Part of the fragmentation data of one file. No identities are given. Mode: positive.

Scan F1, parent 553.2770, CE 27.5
(116.8504, 0.049), (243.7344, 0.057), (244.7220, 0.074)
(331.1973, 0.064), (553.2770, 1.000)

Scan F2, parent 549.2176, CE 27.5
(81.0704, 1.000), (85.0292, 0.630), (137.0596, 0.870)
(167.0704, 0.598), (255.0652, 0.736), (287.0536, 0.531)
(303.1225, 0.783), (315.1225, 0.934), (333.1341, 0.637)
(345.1335, 0.949), (357.1336, 0.997), (369.1319, 0.689)
(381.1581, 0.946), (399.1436, 0.546)

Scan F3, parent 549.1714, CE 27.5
(225.1022, 0.226), (227.0819, 0.158), (241.0966, 0.164)
(255.1129, 0.187), (257.1284, 0.341), (267.1126, 0.212)
(268.1203, 0.159), (313.1179, 0.576), (314.1255, 0.251)
(342.1210, 0.404), (373.1393, 0.173), (489.1501, 0.516)
(517.1453, 0.662), (549.1712, 1.000)

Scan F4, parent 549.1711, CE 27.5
(225.1018, 0.184), (241.0967, 0.167), (253.0972, 0.138)
(255.1125, 0.158), (257.1282, 0.329), (267.1118, 0.140)
(268.1206, 0.137), (296.1152, 0.156), (313.1178, 0.549)
(314.1253, 0.273), (342.1205, 0.371), (489.1500, 0.535)
(517.1454, 0.633), (549.1711, 1.000)

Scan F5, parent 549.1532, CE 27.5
(69.0343, 0.025), (85.0290, 0.041), (97.0288, 0.023)
(105.0701, 0.041), (122.0601, 0.025), (133.1012, 0.035)
(161.0962, 0.034), (166.0321, 1.000), (253.0638, 0.023)
(387.1006, 0.603), (549.1517, 0.042)

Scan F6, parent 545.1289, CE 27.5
(121.0285, 0.378), (283.0595, 0.311), (295.0601, 0.644)
(309.0740, 0.334), (321.0753, 0.454), (333.0750, 0.216)
(337.0696, 0.282), (349.0706, 0.371), (367.0804, 0.327)
(407.0758, 0.286), (425.0862, 0.331), (479.0970, 1.000)
(491.0969, 0.669), (509.1075, 0.998)

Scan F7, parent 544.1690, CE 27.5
(70.0407, 1.000), (85.0290, 0.040), (97.0288, 0.023)
(127.0390, 0.022)

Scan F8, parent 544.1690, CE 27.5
(69.0342, 0.021), (70.0407, 1.000), (85.0290, 0.052)
(87.0082, 0.022), (97.0287, 0.024), (109.0286, 0.024)
(127.0391, 0.034)

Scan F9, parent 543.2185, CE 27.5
(57.0343, 0.024), (70.0658, 0.427), (73.0292, 0.049)
(85.0290, 0.021), (97.0764, 0.044), (107.0494, 0.033)
(116.0708, 0.166), (143.0816, 0.044), (185.1072, 0.309)
(204.1018, 0.134), (231.1127, 0.076), (249.1232, 1.000)
(411.1760, 0.841), (543.2186, 0.381)

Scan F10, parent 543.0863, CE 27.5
(119.0191, 0.229), (157.0345, 0.201), (161.0293, 0.215)
(173.0294, 0.387), (181.0344, 0.411), (185.0296, 0.213)
(198.9757, 0.282), (199.0450, 0.736), (223.0447, 0.296)
(241.0556, 0.225), (301.0073, 0.575), (319.0177, 0.283)
(363.0229, 0.571), (381.0336, 1.000)

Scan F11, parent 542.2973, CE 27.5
(136.0618, 0.033), (173.0694, 0.025), (186.0773, 0.053)
(187.0848, 0.024), (210.0774, 0.042), (212.0929, 0.244)
(224.0930, 0.039), (226.1088, 0.076), (240.1241, 0.136)
(364.2499, 0.064), (392.2443, 0.744), (393.2473, 0.024)
(410.2549, 1.000), (542.2968, 0.237)

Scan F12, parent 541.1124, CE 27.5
(56.9656, 0.426), (97.9917, 0.173), (100.9914, 0.105)
(116.0021, 0.311), (134.0124, 0.280), (142.9888, 0.126)
(160.9995, 0.146), (220.0643, 1.000), (238.0748, 0.638)
(264.0545, 0.105), (282.0647, 0.229), (365.1162, 0.163)
(411.1224, 0.419), (453.1331, 0.516)

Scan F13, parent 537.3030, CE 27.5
(71.0060, 0.010), (91.0578, 0.007), (104.1073, 0.012)
(167.0560, 0.006), (184.0735, 0.010), (299.0617, 0.007)
(300.0610, 0.005), (537.3029, 1.000)

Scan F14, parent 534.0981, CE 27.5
(69.0341, 0.060), (70.1034, 0.062), (85.0290, 0.099)
(98.9757, 0.055), (158.9966, 0.045), (177.0071, 0.043)
(191.0393, 0.109), (191.9822, 1.000), (192.0240, 0.105)
(200.0440, 0.056), (201.0070, 0.046), (219.0176, 0.054)
(251.9942, 0.061), (281.0706, 0.122)

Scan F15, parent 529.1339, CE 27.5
(121.0285, 0.318), (137.0597, 0.200), (295.0602, 0.347)
(309.0388, 0.265), (321.0757, 0.138), (323.0553, 0.128)
(337.0711, 0.117), (349.0702, 0.171), (377.0638, 0.116)
(409.0919, 0.428), (439.1016, 0.145), (463.1020, 0.689)
(475.1017, 0.184), (493.1123, 1.000)

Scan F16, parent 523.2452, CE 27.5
(68.9694, 0.016), (72.0813, 0.036), (81.0707, 0.020)
(84.0451, 0.022), (145.9722, 0.019), (162.0774, 0.024)
(247.7626, 0.016), (399.7852, 0.018), (472.8404, 0.019)
(507.1758, 0.017), (523.2451, 1.000)

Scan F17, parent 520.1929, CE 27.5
(137.0596, 0.132), (161.0596, 0.103), (162.0676, 0.241)
(187.0751, 0.086), (191.0854, 0.088), (205.0858, 0.064)
(219.0801, 0.125), (247.0752, 0.074), (265.0848, 0.063)
(308.1037, 0.161), (309.1115, 0.065), (325.1066, 0.358)
(328.1298, 0.068), (340.1302, 1.000)

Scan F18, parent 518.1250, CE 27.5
(176.0083, 1.000), (236.0170, 0.220), (254.0278, 0.056)
(296.0395, 0.020), (365.1049, 0.025)

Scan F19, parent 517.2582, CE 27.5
(56.9656, 0.155), (213.0799, 0.164), (225.0790, 0.046)
(231.0901, 0.196), (239.0959, 0.044), (243.0897, 0.029)
(251.0950, 0.168), (257.1054, 0.024), (269.1059, 1.000)
(287.1165, 0.324), (292.1217, 0.153), (310.1314, 0.025)
(463.2363, 0.565), (464.2376, 0.022)

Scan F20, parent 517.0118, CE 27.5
(174.8958, 1.000), (202.8912, 0.043), (344.8561, 0.022)
(381.0784, 0.076)

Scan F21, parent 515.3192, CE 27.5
(67.0549, 0.023), (68.0681, 0.014), (69.0704, 0.027)
(69.9407, 0.015), (79.0550, 0.023), (81.0705, 0.033)
(85.0290, 0.018), (86.0966, 0.018), (95.0860, 0.020)
(97.0290, 0.015), (131.0337, 0.015), (314.1707, 0.015)
(339.2912, 0.029), (515.3186, 1.000)

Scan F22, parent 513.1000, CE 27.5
(62.9825, 0.697), (112.8959, 0.207), (119.0191, 0.180)
(161.0294, 0.159), (170.9641, 0.448), (173.0294, 0.137)
(185.0291, 0.180), (231.0350, 0.180), (231.0665, 0.139)
(245.0499, 0.403), (246.0515, 0.132), (381.0788, 0.272)
(439.1420, 0.415), (513.0972, 1.000)

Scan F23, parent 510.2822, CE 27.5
(55.0551, 0.061), (67.0550, 0.057), (69.0705, 0.037)
(71.0862, 0.039), (79.0548, 0.041), (81.0706, 0.063)
(83.0861, 0.044), (85.0528, 0.038), (98.0605, 0.169)
(208.1694, 0.063), (222.1848, 0.032), (276.2314, 0.035)
(320.2581, 0.472), (338.2685, 1.000)

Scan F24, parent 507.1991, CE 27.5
(56.9655, 0.161), (213.0793, 0.045), (231.0899, 0.067)
(241.1110, 0.046), (259.1214, 0.069), (331.1584, 0.046)
(333.1732, 0.536), (349.1690, 0.112), (351.1839, 1.000)
(352.1873, 0.049), (374.1999, 0.200), (447.1690, 0.164)
(465.1788, 0.084), (507.1988, 0.362)

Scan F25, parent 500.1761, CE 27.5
(128.0621, 0.047), (141.0699, 0.026), (156.0570, 0.031)
(184.0518, 0.143), (199.0752, 1.000), (200.0787, 0.022)
(217.0857, 0.067)

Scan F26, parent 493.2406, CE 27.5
(63.9399, 0.011), (189.1250, 0.010), (193.0491, 0.011)
(205.1216, 0.010), (250.1781, 0.012), (317.1954, 0.014)
(319.2244, 0.073), (335.2057, 0.019), (337.2220, 0.019)
(432.8440, 0.010), (433.2117, 0.028), (451.2138, 0.011)
(475.2300, 0.079), (493.2405, 1.000)

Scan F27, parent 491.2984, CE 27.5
(70.9858, 0.012), (81.0706, 0.006), (102.9333, 0.005)
(109.1018, 0.006), (331.8150, 0.005), (448.2646, 0.006)
(491.2991, 1.000)

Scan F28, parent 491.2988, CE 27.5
(55.0550, 0.016), (67.0547, 0.036), (81.0704, 0.024)
(250.2871, 0.018), (267.7044, 0.018), (284.3352, 0.016)
(491.2993, 1.000)

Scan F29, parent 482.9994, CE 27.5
(232.9667, 0.131), (250.9773, 0.157), (256.9663, 0.151)
(258.9989, 0.113), (274.9772, 0.618), (277.0097, 0.132)
(282.9996, 0.193), (292.9875, 0.119), (298.9772, 0.485)
(301.0103, 0.265), (316.9879, 1.000), (440.9881, 0.539)
(443.0238, 0.144), (458.9992, 0.826)

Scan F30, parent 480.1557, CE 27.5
(70.0658, 0.275), (119.0190, 0.156), (143.0188, 0.127)
(161.0294, 0.167), (170.0662, 0.143), (173.0294, 0.147)
(185.0294, 0.340), (197.0295, 0.133), (198.0609, 0.868)
(216.0715, 0.944), (228.0715, 0.151), (234.0820, 0.163)
(245.0505, 1.000), (258.0822, 0.340)

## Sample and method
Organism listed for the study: Passiflora edulis
Mass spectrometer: Q Exactive
Dataset: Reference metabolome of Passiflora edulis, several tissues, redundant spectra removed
